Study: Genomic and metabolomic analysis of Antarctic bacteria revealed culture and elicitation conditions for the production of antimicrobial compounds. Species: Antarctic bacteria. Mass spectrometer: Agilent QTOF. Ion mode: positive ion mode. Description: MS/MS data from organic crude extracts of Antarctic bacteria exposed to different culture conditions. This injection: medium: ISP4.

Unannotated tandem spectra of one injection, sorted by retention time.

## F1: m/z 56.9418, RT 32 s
x=55.935 y=100; x=56.048 y=5; x=56.255 y=19; x=56.934 y=6; x=56.966 y=12

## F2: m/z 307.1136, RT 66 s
x=51.017 y=61; x=58.059 y=66; x=65.030 y=49; x=67.047 y=100; x=73.024 y=11; x=77.030 y=98; x=79.044 y=81; x=91.044 y=32; x=92.040 y=62; x=93.045 y=56; x=103.042 y=44; x=105.059 y=20; x=117.047 y=55; x=118.065 y=24; x=128.040 y=20; x=131.951 y=25; x=167.047 y=5; x=176.057 y=32; x=180.055 y=56; x=194.061 y=51; x=237.070 y=13

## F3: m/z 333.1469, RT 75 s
x=54.038 y=15; x=55.021 y=8; x=56.017 y=8; x=57.036 y=9; x=57.047 y=8; x=57.073 y=8; x=58.999 y=5; x=61.014 y=100; x=67.058 y=22; x=71.077 y=4; x=72.047 y=6; x=73.050 y=6; x=79.058 y=7; x=81.062 y=8; x=86.103 y=9; x=121.070 y=4; x=124.081 y=6; x=322.009 y=4

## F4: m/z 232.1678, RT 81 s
x=51.016 y=13; x=53.029 y=8; x=56.051 y=14; x=61.976 y=8; x=65.033 y=13; x=77.030 y=93; x=78.034 y=7; x=89.029 y=7; x=91.044 y=100; x=92.046 y=18; x=93.049 y=5; x=103.041 y=19; x=106.053 y=7; x=115.039 y=12; x=117.044 y=35; x=117.053 y=33; x=127.042 y=6; x=128.033 y=6; x=130.050 y=73; x=131.057 y=20; x=132.065 y=8; x=142.050 y=12; x=143.057 y=25; x=144.067 y=32; x=146.068 y=26; x=157.069 y=21; x=158.080 y=27; x=163.031 y=30; x=196.140 y=45

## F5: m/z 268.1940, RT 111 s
x=51.022 y=25; x=53.038 y=7; x=65.038 y=31; x=66.046 y=23; x=75.020 y=6; x=77.038 y=73; x=79.053 y=6; x=80.049 y=34; x=91.054 y=35; x=92.048 y=10; x=92.058 y=8; x=93.057 y=6; x=103.053 y=8; x=107.060 y=28; x=115.054 y=6; x=116.061 y=6; x=117.056 y=32; x=118.065 y=55; x=119.069 y=8; x=127.055 y=5; x=128.061 y=13; x=129.067 y=16; x=132.064 y=7; x=139.055 y=16; x=140.053 y=14; x=154.063 y=8; x=156.078 y=7; x=165.068 y=5; x=166.065 y=19; x=167.073 y=100; x=168.080 y=65; x=169.082 y=16; x=180.082 y=5; x=181.076 y=6; x=182.090 y=7; x=183.093 y=12

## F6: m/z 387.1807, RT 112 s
x=51.017 y=5; x=77.030 y=54; x=79.045 y=39; x=80.049 y=5; x=103.042 y=25; x=105.058 y=100; x=106.061 y=8

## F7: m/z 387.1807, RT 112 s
x=65.031 y=7; x=77.030 y=35; x=78.034 y=5; x=79.046 y=44; x=91.045 y=4; x=103.043 y=20; x=105.059 y=100; x=106.062 y=14

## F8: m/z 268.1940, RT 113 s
x=51.016 y=38; x=61.004 y=9; x=65.031 y=43; x=66.039 y=49; x=77.030 y=17; x=78.032 y=14; x=80.041 y=21; x=81.040 y=17; x=91.033 y=9; x=91.044 y=56; x=92.043 y=9; x=106.053 y=11; x=107.046 y=10; x=115.038 y=8; x=117.043 y=52; x=118.052 y=84; x=119.053 y=18; x=128.047 y=17; x=130.049 y=13; x=138.032 y=6; x=139.038 y=16; x=140.045 y=5; x=141.051 y=11; x=152.044 y=5; x=154.048 y=7; x=154.058 y=6; x=155.055 y=7; x=166.045 y=14; x=167.054 y=100; x=168.060 y=73; x=169.065 y=22; x=170.071 y=6; x=181.064 y=8; x=182.059 y=6; x=182.077 y=6; x=183.070 y=16

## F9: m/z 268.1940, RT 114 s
x=51.018 y=22; x=52.011 y=9; x=53.033 y=11; x=65.031 y=15; x=66.038 y=52; x=77.030 y=36; x=78.027 y=9; x=80.042 y=21; x=90.022 y=9; x=91.042 y=50; x=92.036 y=14; x=93.048 y=35; x=94.053 y=14; x=102.032 y=12; x=107.051 y=12; x=114.028 y=15; x=115.042 y=22; x=117.044 y=23; x=118.051 y=53; x=119.055 y=17; x=127.041 y=20; x=128.046 y=33; x=129.035 y=12; x=129.053 y=11; x=139.037 y=17; x=140.041 y=15; x=143.049 y=11; x=154.046 y=26; x=156.061 y=22; x=166.051 y=16; x=167.053 y=100; x=168.062 y=85; x=169.068 y=33; x=181.066 y=15; x=182.063 y=19; x=183.072 y=20

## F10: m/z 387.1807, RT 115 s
x=51.017 y=5; x=65.030 y=5; x=77.029 y=67; x=78.034 y=6; x=79.045 y=48; x=91.042 y=7; x=103.042 y=21; x=104.048 y=5; x=105.058 y=100; x=106.061 y=13

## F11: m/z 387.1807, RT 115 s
x=69.026 y=4; x=77.030 y=51; x=79.046 y=42; x=91.044 y=13; x=103.043 y=20; x=105.059 y=100; x=106.062 y=9

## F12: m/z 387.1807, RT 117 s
x=51.017 y=4; x=77.030 y=42; x=78.032 y=4; x=79.045 y=41; x=91.044 y=7; x=93.060 y=7; x=103.042 y=16; x=104.045 y=6; x=105.058 y=100; x=106.060 y=6

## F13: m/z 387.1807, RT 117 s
x=65.031 y=6; x=69.025 y=6; x=77.029 y=63; x=79.045 y=44; x=80.048 y=4; x=91.043 y=12; x=93.061 y=4; x=103.042 y=27; x=104.045 y=4; x=105.057 y=100; x=106.059 y=9

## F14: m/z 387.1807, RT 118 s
x=51.017 y=9; x=65.030 y=4; x=77.030 y=45; x=79.045 y=45; x=91.044 y=12; x=93.059 y=5; x=103.043 y=23; x=105.058 y=100; x=106.061 y=14

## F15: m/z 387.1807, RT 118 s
x=51.018 y=10; x=77.030 y=43; x=79.045 y=33; x=91.044 y=11; x=103.042 y=20; x=105.058 y=100; x=106.061 y=6

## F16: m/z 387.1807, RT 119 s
x=53.032 y=5; x=77.030 y=57; x=78.035 y=6; x=79.045 y=64; x=88.014 y=9; x=91.044 y=10; x=103.042 y=15; x=105.058 y=100; x=106.061 y=7

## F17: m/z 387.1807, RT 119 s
x=51.017 y=5; x=77.030 y=48; x=79.046 y=41; x=80.048 y=8; x=91.043 y=10; x=103.042 y=26; x=105.058 y=100; x=106.061 y=8

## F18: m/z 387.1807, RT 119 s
x=51.017 y=5; x=77.030 y=45; x=79.045 y=43; x=91.043 y=7; x=103.042 y=23; x=105.058 y=100; x=106.061 y=10

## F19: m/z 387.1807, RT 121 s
x=51.017 y=4; x=77.030 y=42; x=79.045 y=36; x=103.042 y=20; x=104.047 y=5; x=105.058 y=100; x=106.061 y=6

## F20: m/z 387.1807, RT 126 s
x=65.032 y=5; x=77.029 y=32; x=79.045 y=31; x=103.041 y=24; x=105.058 y=100; x=106.062 y=6

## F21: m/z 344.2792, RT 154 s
x=53.017 y=5; x=54.994 y=4; x=55.031 y=100; x=56.035 y=27; x=57.008 y=20; x=57.046 y=5; x=58.040 y=6; x=59.026 y=7; x=60.021 y=6; x=65.012 y=4; x=67.025 y=61; x=69.040 y=12; x=71.020 y=11; x=71.038 y=8; x=77.008 y=35; x=78.013 y=5; x=79.021 y=44; x=81.035 y=23; x=83.016 y=20; x=88.043 y=12; x=91.017 y=43; x=92.022 y=35; x=93.034 y=10; x=103.008 y=9; x=118.015 y=5; x=121.048 y=5; x=128.007 y=8; x=129.019 y=4; x=134.039 y=6; x=144.023 y=9; x=157.024 y=4; x=158.031 y=20; x=172.040 y=10; x=194.977 y=10; x=299.028 y=7

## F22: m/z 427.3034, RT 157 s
x=57.046 y=53; x=71.018 y=50; x=72.012 y=81; x=93.015 y=30; x=93.028 y=73; x=104.002 y=56; x=118.021 y=93; x=119.033 y=19; x=132.024 y=91; x=134.043 y=13; x=141.014 y=4; x=147.058 y=36; x=152.979 y=11; x=158.028 y=22; x=178.927 y=19; x=181.005 y=12; x=191.905 y=47; x=192.009 y=50; x=216.991 y=100; x=232.013 y=36; x=244.007 y=29; x=245.934 y=45; x=259.931 y=30; x=275.043 y=12; x=282.003 y=15; x=287.996 y=55; x=301.010 y=46; x=343.063 y=34; x=384.055 y=20

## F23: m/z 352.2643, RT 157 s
x=53.016 y=14; x=55.031 y=83; x=57.046 y=26; x=67.026 y=100; x=69.040 y=18; x=77.007 y=38; x=78.008 y=12; x=79.020 y=29; x=80.026 y=9; x=81.036 y=68; x=82.037 y=11; x=91.016 y=19; x=93.017 y=11; x=93.031 y=33; x=94.032 y=9; x=95.046 y=77; x=96.047 y=13; x=105.025 y=31; x=106.027 y=9; x=108.009 y=11; x=119.033 y=10; x=121.050 y=9; x=144.021 y=11; x=158.031 y=17; x=167.001 y=11; x=170.021 y=17; x=172.035 y=17; x=182.017 y=12; x=197.038 y=13; x=208.021 y=18; x=222.036 y=18; x=236.040 y=15; x=248.035 y=12; x=249.044 y=14; x=262.050 y=9; x=264.058 y=9

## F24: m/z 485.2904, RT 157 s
x=55.053 y=5; x=79.053 y=6; x=91.054 y=100; x=92.057 y=6; x=104.062 y=13; x=105.069 y=28; x=133.101 y=17

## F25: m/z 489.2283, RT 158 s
x=77.038 y=14; x=79.054 y=10; x=91.054 y=4; x=103.055 y=5; x=105.070 y=100; x=106.073 y=8; x=119.051 y=5

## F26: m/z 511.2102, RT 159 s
x=55.048 y=46; x=57.063 y=18; x=117.047 y=16; x=130.059 y=30; x=132.065 y=100; x=144.063 y=26; x=157.068 y=31; x=158.075 y=19; x=166.044 y=19; x=169.074 y=32; x=174.104 y=55; x=184.064 y=10; x=194.057 y=11; x=241.046 y=16; x=296.089 y=12; x=336.068 y=13; x=368.104 y=25; x=369.146 y=12

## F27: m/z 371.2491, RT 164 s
x=157.088 y=14; x=158.094 y=8; x=182.097 y=9; x=183.100 y=5; x=184.111 y=15; x=325.167 y=10; x=339.186 y=100; x=340.188 y=27

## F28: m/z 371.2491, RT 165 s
x=156.081 y=5; x=157.089 y=13; x=182.097 y=9; x=184.112 y=14; x=325.167 y=12; x=339.187 y=100; x=340.188 y=36

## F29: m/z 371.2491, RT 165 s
x=55.054 y=5; x=143.074 y=4; x=156.082 y=5; x=157.088 y=23; x=158.095 y=4; x=159.100 y=6; x=182.098 y=14; x=184.110 y=16; x=198.128 y=12; x=308.132 y=5; x=325.167 y=10; x=326.178 y=6; x=339.186 y=100; x=340.190 y=41; x=341.195 y=5

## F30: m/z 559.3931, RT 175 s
x=57.070 y=13; x=67.054 y=10; x=74.098 y=12; x=79.053 y=10; x=95.083 y=10; x=130.065 y=16; x=132.078 y=12; x=158.094 y=50; x=170.094 y=28; x=171.104 y=13; x=174.127 y=51; x=184.114 y=33; x=198.126 y=100; x=199.133 y=60; x=223.133 y=10; x=249.105 y=10; x=315.186 y=26; x=331.215 y=14; x=339.179 y=13; x=341.201 y=27; x=355.217 y=53; x=356.225 y=29; x=357.231 y=21; x=358.229 y=12; x=371.248 y=86; x=372.250 y=31; x=373.258 y=16; x=458.263 y=10; x=498.288 y=35; x=499.287 y=30; x=512.298 y=15; x=513.315 y=10; x=514.320 y=83; x=515.324 y=29; x=528.331 y=20; x=529.332 y=14
